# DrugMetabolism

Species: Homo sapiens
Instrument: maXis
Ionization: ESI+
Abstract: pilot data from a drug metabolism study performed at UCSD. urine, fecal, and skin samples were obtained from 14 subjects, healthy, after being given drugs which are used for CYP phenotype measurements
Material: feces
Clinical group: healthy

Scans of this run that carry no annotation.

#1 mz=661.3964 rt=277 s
85.098 13
89.055 27
133.083 33
166.087 12
177.110 28
210.114 12
221.138 17
243.151 13
247.203 15
265.165 10
291.229 13
650.405 18
650.904 12
658.390 22
658.917 97
659.055 10
659.418 79
661.395 999

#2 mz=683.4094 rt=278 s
89.055 16
102.061 10
133.083 32
144.074 17
155.094 18
165.091 12
166.088 17
177.110 21
199.128 12
221.138 23
243.151 13
265.163 12
291.232 20
672.911 15
680.399 20
680.929 76
681.424 57
683.409 999

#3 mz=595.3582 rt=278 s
85.096 10
89.055 22
121.062 9
124.078 12
133.083 37
155.098 10
177.110 29
188.102 12
199.123 15
221.137 16
243.151 16
265.164 12
291.229 12
584.371 13
592.346 29
592.877 56
593.378 45
595.356 999

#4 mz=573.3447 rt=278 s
89.056 24
133.083 43
177.111 29
199.127 13
209.115 12
221.137 19
243.150 12
247.207 20
291.231 16
562.352 14
562.854 14
570.332 27
570.674 11
570.855 31
571.004 17
571.329 13
571.371 28
573.344 999

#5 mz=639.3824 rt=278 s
85.097 10
89.055 28
131.067 12
133.082 50
165.090 13
177.111 35
188.100 16
199.123 13
221.135 29
232.129 10
265.165 12
291.232 20
628.392 11
628.896 11
636.377 19
636.897 83
637.406 70
639.382 999

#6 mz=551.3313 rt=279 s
85.096 12
87.041 12
89.056 31
121.063 14
133.083 67
155.098 18
165.089 16
166.090 21
177.110 30
188.102 19
199.122 13
221.136 14
291.231 21
477.275 10
548.323 27
548.824 23
549.339 21
551.330 999

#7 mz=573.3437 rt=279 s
89.054 19
121.059 15
133.083 52
144.073 19
165.089 14
166.089 11
177.109 36
247.204 20
291.229 17
359.290 33
562.351 18
570.339 18
570.667 31
570.844 25
570.862 24
571.001 28
571.359 40
573.343 999

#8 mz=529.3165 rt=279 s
89.055 31
121.060 17
133.084 43
155.097 16
165.089 18
177.109 45
188.104 15
199.124 26
221.137 19
291.235 13
518.322 18
526.309 27
526.643 21
526.817 23
526.972 18
527.309 21
527.342 15
529.317 999

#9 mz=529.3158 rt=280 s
89.056 21
121.061 16
133.083 34
165.088 10
177.109 32
199.123 16
221.137 21
247.207 14
291.229 16
455.257 11
518.330 23
518.829 17
526.308 25
526.642 42
526.832 21
526.977 23
527.327 20
529.317 999

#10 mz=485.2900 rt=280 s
85.096 12
89.055 27
121.060 28
127.146 13
133.085 48
155.096 24
165.087 29
177.111 38
178.115 10
221.139 27
401.155 11
411.228 18
419.183 11
482.287 37
482.787 40
483.313 13
483.790 13
485.290 999

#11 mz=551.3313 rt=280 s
85.097 13
89.055 26
121.065 20
124.079 14
133.083 18
155.097 12
165.087 19
166.087 22
177.113 14
247.204 14
257.161 32
477.265 13
540.337 25
548.321 52
548.831 36
549.301 22
549.346 30
551.329 999

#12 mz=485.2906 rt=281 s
85.098 35
87.041 22
89.055 29
133.084 30
135.121 12
144.072 26
177.115 20
188.098 18
221.140 19
254.142 18
351.205 17
411.229 12
482.280 69
482.776 29
482.813 15
483.279 29
483.374 12
485.290 999
